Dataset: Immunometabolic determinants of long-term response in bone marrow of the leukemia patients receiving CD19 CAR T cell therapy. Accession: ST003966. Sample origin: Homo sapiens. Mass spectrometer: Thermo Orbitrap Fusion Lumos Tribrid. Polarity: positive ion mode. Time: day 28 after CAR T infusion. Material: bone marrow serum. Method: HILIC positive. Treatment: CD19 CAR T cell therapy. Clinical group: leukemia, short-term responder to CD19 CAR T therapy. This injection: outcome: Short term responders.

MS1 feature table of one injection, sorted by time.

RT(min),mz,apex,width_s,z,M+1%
1.78,234.1491,1.8e5,52,-,-
1.79,229.0038,1.5e6,82,-,-
1.79,292.1182,3.2e5,38,-,-
1.80,114.0913,9.7e5,5,-,-
1.80,178.2899,6.6e5,3,-,-
1.81,253.0205,6.5e5,80,-,-
1.81,130.0863,2.1e5,39,-,-
1.82,210.0091,3.2e5,66,-,-
1.82,156.0682,1.7e5,12,-,-
1.83,606.2856,2.0e5,12,-,-
1.83,221.1367,1.6e5,24,-,-
1.83,239.0771,1.6e5,17,-,-
1.84,115.0502,2.6e5,10,-,-
1.84,212.9914,1.8e5,15,-,-
1.84,196.1260,1.6e5,26,-,-
1.85,157.0760,8.6e5,39,-,-
1.85,208.9986,2.5e5,23,-,-
1.85,376.2328,2.2e5,18,-,-
1.85,265.1565,2.2e5,6,-,-
1.85,150.0580,2.0e5,3,-,-
1.85,230.0042,1.7e5,21,-,-
1.86,250.0253,3.9e5,77,-,-
1.86,286.0979,2.3e5,9,-,-
1.86,330.2639,2.2e5,83,-,-
1.86,159.0564,1.9e5,7,-,-
1.87,102.1277,1.3e6,10,1,8
1.87,194.1175,9.0e5,64,-,-
1.87,97.0760,7.5e5,55,-,-
1.87,158.9640,2.0e5,28,-,-
1.87,257.1626,1.7e5,5,-,-
1.88,243.6845,2.1e5,13,-,-
1.89,350.1576,4.1e5,92,-,-
1.89,258.2065,3.6e5,96,-,-
1.89,402.2636,1.9e5,7,-,-
1.89,294.1702,1.5e5,21,-,-
1.89,135.0804,1.5e5,11,-,-
1.91,114.0913,1.1e6,6,-,-
1.91,172.0869,2.2e5,8,-,-
1.91,171.0553,1.7e5,34,-,-
1.92,142.0863,3.6e5,12,-,-
1.92,187.1077,2.2e5,10,-,-
1.93,330.1571,2.0e5,8,-,-
1.93,170.0811,1.8e5,11,-,-
1.93,412.0521,1.5e5,16,-,-
1.93,169.9658,1.5e5,36,-,-
1.94,178.0863,1.6e5,8,-,-
1.95,203.0815,3.3e5,13,-,-
1.95,241.0166,1.9e5,14,-,-
1.95,534.2557,1.5e5,10,-,-
1.96,272.1502,1.8e5,37,-,-
1.96,318.1336,1.7e5,9,-,-
1.97,300.1344,1.1e6,30,-,-
1.97,116.0706,5.8e5,10,-,-
1.97,380.1678,5.6e5,100,-,-
1.97,136.0757,2.7e5,14,-,-
1.97,154.0630,1.8e5,14,-,-
1.98,114.0913,1.1e6,11,-,-
1.98,356.0671,2.4e5,11,-,-
1.98,232.9981,1.8e5,37,-,-
1.98,258.0433,1.5e5,15,-,-
1.99,102.1277,1.3e6,6,-,-
1.99,192.1594,9.6e5,16,-,-
2.00,228.0198,5.5e5,84,-,-
2.00,322.0251,2.8e5,13,-,-
2.00,175.0342,1.9e5,10,-,-
2.00,155.0161,1.6e5,14,-,-
2.01,191.0815,1.2e6,22,1,12
2.01,145.0496,4.4e5,12,-,-
2.01,537.1914,2.1e5,65,-,-
2.02,154.0691,1.6e6,15,1,7
2.02,108.0443,5.2e5,11,-,-
2.02,225.0065,5.0e5,12,-,-
2.02,168.9825,2.8e5,65,-,-
2.03,136.0392,8.2e5,10,-,-
2.03,255.1128,3.9e5,32,-,-
2.03,136.0618,2.5e5,36,-,-
2.03,485.2572,1.9e5,29,-,-
2.03,412.3207,1.9e5,4,-,-
2.03,766.5734,1.6e5,19,-,-
2.03,353.3243,1.6e5,74,-,-
2.04,238.1438,1.1e6,76,-,-
2.04,178.2868,5.0e5,2,-,-
2.04,174.0788,3.7e5,22,-,-
2.04,178.0693,3.3e5,10,-,-
2.04,242.0331,1.5e5,10,-,-
2.05,150.0582,3.0e5,13,-,-
2.05,301.1379,2.1e5,23,-,-
2.05,99.0440,1.9e5,18,-,-
2.06,160.0968,1.0e6,11,1,10
2.06,97.0396,3.3e5,31,-,-
2.06,298.0972,2.4e5,11,-,-
2.06,86.0600,5.9e5,14,-,-
2.06,265.1564,2.3e5,13,-,-
2.06,221.1368,1.5e5,21,-,-
2.07,279.1421,4.8e5,110,-,-
2.07,328.1002,3.2e5,14,-,-
2.07,137.0961,1.6e5,32,-,-
2.08,254.0178,2.6e5,46,-,-
2.08,216.0769,1.5e5,32,-,-
2.09,147.0553,1.1e6,69,-,-
2.09,107.0491,6.4e5,18,-,-
2.10,403.1364,2.0e5,14,-,-
2.10,394.3526,2.0e5,47,-,-
2.10,174.0550,1.5e5,48,-,-
2.11,298.1440,1.3e6,14,1,18
2.11,183.1128,7.5e5,14,-,-
2.11,264.1808,1.8e5,11,-,-
2.12,102.1277,1.3e6,6,-,-
2.13,86.0600,9.8e5,4,-,-
2.14,148.0968,9.9e5,11,-,-
2.14,84.0444,2.6e5,8,-,-
2.14,250.0934,1.8e5,9,-,-
2.14,732.5530,1.8e5,29,-,-
2.14,148.0586,1.6e5,16,-,-
2.15,124.0868,7.0e5,2,-,-
2.15,256.3000,3.3e5,11,-,-
2.15,96.0444,1.6e5,18,-,-
2.16,192.1594,8.9e5,7,1,9
2.16,129.0658,3.9e5,12,-,-
2.16,336.3109,1.8e5,40,-,-
2.17,170.0712,6.8e5,43,-,-
2.17,376.2331,2.3e5,7,-,-
2.17,162.0549,1.8e5,54,-,-
2.17,542.3229,1.8e5,58,-,-
2.17,254.1079,1.6e5,50,-,-
2.18,276.0979,6.1e5,29,1,18
2.19,252.1789,8.3e5,10,-,-
2.19,137.1073,6.0e5,17,-,-
2.19,264.1729,3.1e5,11,-,-
2.19,225.1346,2.0e5,62,-,-
2.21,102.1277,1.5e6,10,-,-
2.21,147.0764,9.5e5,17,-,-
2.21,578.2543,2.4e5,25,-,-
2.21,140.0818,2.1e5,12,-,-
2.21,145.0971,1.8e5,13,-,-
2.22,97.0760,8.1e5,9,-,-
2.22,146.9803,6.9e5,35,-,-
2.22,151.0615,3.0e5,11,-,-
2.22,158.9640,1.9e5,6,-,-
2.22,270.2427,1.7e5,54,-,-
2.23,172.0402,2.2e5,14,-,-
2.23,157.0607,1.8e5,21,-,-
2.23,136.0995,1.6e5,15,-,-
2.24,86.0600,1.6e6,6,-,-
2.25,245.1942,1.6e5,32,-,-
2.25,161.0709,3.2e5,36,-,-
2.25,276.1957,3.0e5,39,-,-
2.26,135.0916,6.8e5,20,-,-
2.27,86.0600,1.6e6,5,1,6
2.27,196.1444,2.3e5,56,-,-
2.28,124.0869,1.6e6,9,-,-
2.28,104.1069,5.0e5,11,-,-
2.28,208.1543,1.5e5,11,-,-
2.29,478.2985,3.0e5,7,1,31
2.29,233.9935,2.7e5,33,-,-
2.29,113.0597,2.0e5,12,-,-
2.30,191.1543,2.2e5,53,-,-
2.31,179.1179,1.3e6,9,-,-
2.31,150.0583,1.0e6,17,-,-
2.31,178.2898,6.2e5,4,-,-
2.31,102.0549,2.2e5,17,-,-
2.31,137.0790,2.1e5,7,-,-
2.31,199.1077,2.0e5,20,-,-
2.31,202.0863,2.0e5,9,-,-
2.32,291.0324,4.4e5,14,-,-
2.32,99.0553,3.1e5,60,-,-
2.32,261.1310,2.5e5,14,-,-
2.35,83.0603,1.6e6,2,-,-
2.35,86.0600,1.2e6,2,-,-
2.35,160.9649,3.5e5,18,-,-
2.36,248.0096,4.1e5,16,-,-
2.36,247.0256,2.5e5,14,-,-
2.36,230.0100,1.9e5,12,-,-
2.37,116.0706,4.5e5,16,-,-
2.37,272.0265,1.9e5,14,-,-
2.38,152.0473,1.7e5,76,-,-
2.38,203.9945,1.5e5,16,-,-
2.39,211.0044,3.0e5,14,-,-
2.39,339.3451,1.9e5,31,-,-
2.40,229.1993,2.1e5,47,-,-
2.41,121.0720,9.9e5,7,-,-
2.41,300.2172,3.2e5,9,-,-
2.42,124.0868,1.2e6,4,-,-
2.42,178.2897,6.9e5,2,-,-
2.43,271.0255,1.5e6,14,-,-
2.43,229.9989,8.4e5,14,-,-
2.43,288.0369,2.1e5,10,-,-
2.44,338.3418,6.5e5,22,-,-
2.44,396.1114,4.4e5,12,-,-
2.44,302.1501,4.3e5,21,-,-
2.44,146.0794,3.7e5,18,-,-
2.45,380.0894,2.2e5,28,-,-
2.48,228.1960,1.4e6,106,-,-
2.49,575.2557,2.7e5,19,-,-
2.49,175.0502,2.1e5,37,-,-
2.50,422.1002,1.2e6,9,1,19
2.50,156.1383,2.5e5,34,-,-
2.50,165.9828,2.4e5,29,-,-
2.50,311.1855,1.5e5,73,-,-
2.51,124.0869,1.8e6,6,-,-
2.51,142.1226,2.0e5,17,-,-
2.52,253.1046,8.1e5,38,-,-
2.52,133.0760,1.9e5,26,-,-
2.52,282.2792,1.7e5,32,-,-
2.53,102.1277,1.6e6,14,-,-
2.53,339.0637,2.4e5,10,-,-
2.53,265.1565,2.2e5,5,-,-
2.53,508.3761,1.6e5,27,-,-
2.54,125.0709,1.0e6,10,-,-
2.54,97.0760,8.4e5,14,-,-
2.54,337.0668,5.9e5,14,-,-
2.54,397.9630,2.1e5,17,-,-
2.55,173.0710,1.5e6,56,-,-
2.55,113.0345,2.6e5,15,-,-
2.55,213.1133,2.2e5,52,-,-
2.55,534.2566,1.6e5,48,-,-
2.56,217.1047,5.5e5,33,-,-
2.56,104.9923,5.2e5,2,-,-
2.56,271.0143,5.0e5,11,-,-
2.56,264.1761,4.3e5,31,-,-
2.56,208.1696,4.3e5,111,-,-
2.56,186.9945,3.7e5,2,-,-
2.56,264.1728,3.4e5,5,-,-
2.56,158.9640,2.5e5,10,-,-
2.57,262.1439,6.1e5,22,1,23
2.57,211.9932,3.8e5,76,-,-
2.58,102.1277,1.7e6,3,-,-
2.58,264.1464,3.7e5,15,-,-
2.58,399.3451,2.6e5,10,-,-
2.58,191.0703,2.3e5,17,-,-
2.58,158.0600,1.7e5,21,-,-
2.58,214.1801,1.6e5,76,-,-
2.59,338.0605,1.1e6,14,-,-
2.59,107.0491,6.8e5,9,-,-
2.59,280.1366,5.8e5,22,1,23
2.59,140.1070,1.7e5,27,-,-
2.60,241.0932,5.7e5,14,1,13
2.60,170.1175,2.9e5,25,-,-
2.60,396.1990,1.9e5,19,-,-
2.60,468.3893,1.7e5,30,-,-
2.60,396.3470,1.6e5,69,-,-
2.61,398.3417,6.6e5,14,-,-
2.61,167.0563,4.2e5,10,-,-
2.61,205.1336,2.8e5,52,-,-
2.61,336.3111,1.6e5,25,-,-
2.62,125.0709,1.2e6,7,-,-
2.62,264.1729,2.9e5,12,-,-
2.62,242.0773,1.9e5,11,-,-
2.63,178.2904,7.3e5,7,-,-
2.63,161.0920,2.4e5,21,-,-
2.63,198.1488,2.3e5,31,-,-
2.64,139.0501,7.2e5,6,-,-
2.64,363.1802,1.9e5,36,-,-
2.64,197.1284,1.6e5,57,-,-
2.65,97.0396,3.4e5,37,-,-
2.65,396.2643,1.9e5,7,-,-
2.65,344.2278,1.8e5,40,-,-
2.66,279.0933,1.4e6,2,-,-
2.66,107.0491,8.2e5,5,-,-
2.66,166.0975,4.7e5,22,-,-
2.66,230.1401,3.9e5,35,-,-
2.66,176.0900,1.7e5,19,-,-
2.66,732.5533,1.6e5,6,-,-
2.66,526.2925,1.5e5,48,-,-
2.67,121.0396,8.1e5,10,-,-
2.67,245.0955,3.0e5,16,-,-
2.67,132.0443,2.6e5,19,-,-
2.67,506.2746,1.6e5,69,-,-
2.68,124.0869,1.8e6,13,-,-
2.68,174.0743,1.9e5,18,-,-
2.68,367.2377,1.6e5,86,-,-
2.68,319.2843,1.6e5,37,-,-
2.69,792.5895,6.4e5,20,1,52
2.69,790.5740,2.3e5,10,-,-
2.69,427.3611,1.6e5,34,-,-
2.71,167.0927,5.0e5,14,-,-
2.71,192.1594,3.4e5,11,-,-
2.71,300.1597,2.1e5,13,-,-
2.72,140.0818,1.8e5,14,-,-
2.74,766.5741,1.7e6,14,1,51
2.74,107.0491,6.6e5,3,-,-
2.74,181.0972,2.5e5,15,-,-
2.74,502.2928,1.9e5,36,-,-
2.74,780.5905,1.9e5,15,-,-
2.74,403.1362,1.6e5,30,-,-
2.74,74.0059,1.6e5,11,-,-
2.75,228.2324,3.2e5,22,1,23
2.75,178.1227,1.5e5,23,-,-
2.75,388.2541,1.5e5,32,-,-
2.76,290.2691,1.9e5,26,-,-
2.77,795.6087,1.0e6,17,1,67
2.77,178.2894,8.7e5,3,-,-
2.81,125.0709,1.2e6,15,1,9
2.81,435.3146,2.0e5,23,-,-
2.81,123.0552,1.7e5,24,-,-
2.82,298.1263,5.3e5,10,-,-
2.82,303.1012,2.7e5,30,-,-
2.84,496.4202,1.5e5,7,-,-
2.85,107.0491,9.2e5,9,-,-
2.85,680.4803,1.7e5,21,-,-
2.86,178.0710,3.1e5,34,-,-
2.86,154.0685,2.4e5,12,-,-
2.88,114.0913,9.5e5,4,-,-
2.90,797.5873,3.1e5,16,-,-
2.90,268.9985,2.6e5,16,-,-
2.91,89.6187,1.8e5,12,-,-
2.92,124.0869,1.5e6,6,-,-
2.92,264.1429,2.1e5,4,-,-
2.92,153.1386,1.6e5,42,-,-
2.92,102.1277,1.8e6,4,-,-
2.94,796.5837,7.6e5,10,-,-
2.94,794.5674,1.8e5,15,-,-
2.95,86.9519,6.7e5,15,-,-
2.95,87.0634,3.3e5,14,-,-
2.95,272.1858,2.2e5,7,-,-
2.97,798.5979,2.7e5,16,-,-
2.98,107.0491,9.4e5,15,-,-
2.98,426.3580,5.2e5,81,-,-
2.99,742.5746,8.2e5,17,1,55
2.99,350.3265,1.7e5,28,-,-
3.00,124.0869,1.6e6,6,-,-
3.00,178.2875,1.2e6,3,-,-
3.00,86.9537,3.1e5,16,-,-
3.01,99.0917,1.7e5,14,-,-
3.02,178.2904,1.3e6,3,-,-
3.03,570.3540,1.7e5,4,-,-
3.03,769.5566,1.6e5,12,-,-
3.04,790.6204,2.3e5,15,-,-
3.05,123.0997,5.9e5,70,-,-
3.05,186.9953,2.3e5,8,-,-
3.07,781.5567,9.6e5,16,-,-
3.07,137.0458,2.2e5,10,-,-
3.08,268.9987,2.6e5,8,-,-
3.09,363.1802,1.5e5,9,-,-
3.10,87.1759,3.1e5,12,-,-
3.10,196.1260,1.8e5,20,-,-
3.10,87.2875,1.7e5,17,-,-
3.10,137.1073,1.6e5,3,-,-
3.11,87.3999,2.2e5,22,-,-
3.11,136.1121,2.0e5,5,-,-
3.11,299.1620,1.9e5,33,-,-
3.12,754.5377,3.6e5,11,1,47
3.12,200.9967,2.5e5,11,-,-
3.13,214.2530,1.7e5,6,-,-
3.15,746.6043,3.3e5,21,-,-
3.16,178.2887,1.7e6,5,-,-
3.16,124.0869,1.6e6,9,-,-
3.16,772.5843,1.4e6,17,-,-
3.16,224.1759,1.8e5,18,-,-
3.17,750.5418,2.1e5,12,-,-
3.18,114.0913,1.0e6,12,-,-
3.18,774.5974,4.3e5,16,1,52
3.18,468.3891,2.3e5,15,-,-
3.19,135.0917,2.3e5,6,-,-
3.19,84.5090,1.9e5,20,-,-
3.20,184.0734,1.8e6,44,-,-
3.20,745.5935,3.2e5,22,-,-
3.20,770.5680,3.2e5,17,-,-
3.20,124.0757,1.6e5,39,-,-
3.21,81.0447,6.4e5,130,-,-
3.21,142.0611,3.9e5,15,-,-
3.22,773.5879,7.1e5,15,-,-
3.22,400.3422,4.3e5,76,-,-
3.22,251.1853,2.7e5,48,-,-
3.22,87.1774,1.6e5,3,-,-
3.22,84.6209,1.6e5,8,-,-
3.23,744.5897,5.5e5,25,-,-
3.23,322.2953,3.3e5,14,-,-
3.23,771.5718,2.0e5,9,-,-
3.23,186.2217,1.9e5,24,-,-
3.24,724.5275,1.7e5,8,-,-
3.25,368.2794,2.0e5,15,-,-
3.26,434.3113,9.8e5,12,1,23
3.26,116.1070,1.7e5,42,-,-
3.27,84.2869,7.8e5,14,-,-
3.27,84.3984,3.2e5,14,-,-
3.27,124.9998,2.2e5,35,-,-
3.28,84.2853,1.6e6,14,-,-
3.28,114.0913,9.9e5,8,-,-
3.28,84.3967,6.2e5,14,-,-
3.28,746.5683,4.8e5,18,1,53
3.28,329.1132,2.5e5,33,-,-
3.28,84.5105,1.6e5,10,-,-
3.29,178.2877,1.3e6,5,-,-
3.29,121.1012,1.9e5,28,-,-
3.29,468.3893,1.6e5,42,-,-
3.30,102.0913,3.1e5,56,-,-
3.30,92.0369,2.5e5,54,-,-
3.30,452.3947,1.6e5,34,-,-
3.31,124.0869,1.6e6,9,1,8
3.31,98.9841,4.0e5,34,-,-
3.31,235.1189,2.7e5,17,-,-
3.31,214.1437,1.6e5,42,-,-
3.32,122.0712,3.8e5,27,-,-
3.32,303.1012,3.4e5,12,-,-
3.32,506.2744,1.7e5,38,-,-
3.32,242.1754,1.7e5,5,-,-
3.32,189.6417,1.5e5,14,-,-
3.33,125.0709,1.4e6,22,-,-
3.34,310.2013,1.7e5,39,-,-
